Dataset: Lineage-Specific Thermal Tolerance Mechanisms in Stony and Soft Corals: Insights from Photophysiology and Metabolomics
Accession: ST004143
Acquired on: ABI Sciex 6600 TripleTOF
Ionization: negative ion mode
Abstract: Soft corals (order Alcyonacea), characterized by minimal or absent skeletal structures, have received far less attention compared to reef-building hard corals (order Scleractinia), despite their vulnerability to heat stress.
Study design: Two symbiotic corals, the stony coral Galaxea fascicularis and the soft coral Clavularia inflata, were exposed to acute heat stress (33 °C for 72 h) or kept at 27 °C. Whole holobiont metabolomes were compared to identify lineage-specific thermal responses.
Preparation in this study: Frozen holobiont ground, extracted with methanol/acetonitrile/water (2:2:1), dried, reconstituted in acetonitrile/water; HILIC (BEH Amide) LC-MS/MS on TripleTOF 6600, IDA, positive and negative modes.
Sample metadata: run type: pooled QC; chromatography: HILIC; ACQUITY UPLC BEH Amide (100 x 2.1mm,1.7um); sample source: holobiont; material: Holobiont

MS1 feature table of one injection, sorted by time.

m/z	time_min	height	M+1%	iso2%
136.015	0.80	1.8e6	-	-
624.205	0.80	1.8e6	-	-
185.011	0.80	1.7e6	-	-
212.093	0.80	1.5e6	-	-
218.046	0.80	1.3e6	-	-
168.030	0.81	1.4e7	9	-
464.168	0.81	9.9e6	26	-
265.083	0.81	6.8e6	-	-
326.063	0.81	6.6e6	-	-
196.038	0.81	5.1e6	-	-
310.068	0.81	4.0e6	-	-
445.309	0.81	3.3e6	-	-
205.062	0.81	2.4e6	-	-
161.046	0.81	2.2e6	-	-
309.207	0.81	2.1e6	-	-
93.021	0.81	1.6e6	-	-
351.218	0.81	1.3e6	-	-
136.999	0.81	1.2e6	-	-
247.170	0.83	7.3e6	-	-
533.092	0.83	4.8e6	-	-
283.057	0.83	2.8e6	-	-
767.479	0.83	2.8e6	-	-
252.088	0.83	2.5e6	-	-
295.301	0.83	2.0e6	-	-
334.105	0.83	1.9e6	-	-
216.982	0.83	1.6e6	-	-
769.489	0.83	1.6e6	-	-
170.011	0.83	1.4e6	-	-
109.041	0.83	1.2e6	-	-
793.514	0.83	1.2e6	-	-
135.012	0.84	1.1e7	-	-
207.045	0.84	1.1e7	-	-
261.062	0.84	6.8e6	-	-
338.055	0.84	5.8e6	-	-
373.275	0.84	5.4e6	-	-
129.056	0.84	5.1e6	-	-
375.291	0.84	4.1e6	-	-
115.040	0.84	4.0e6	-	-
103.015	0.84	3.9e6	-	-
429.277	0.84	3.8e6	-	-
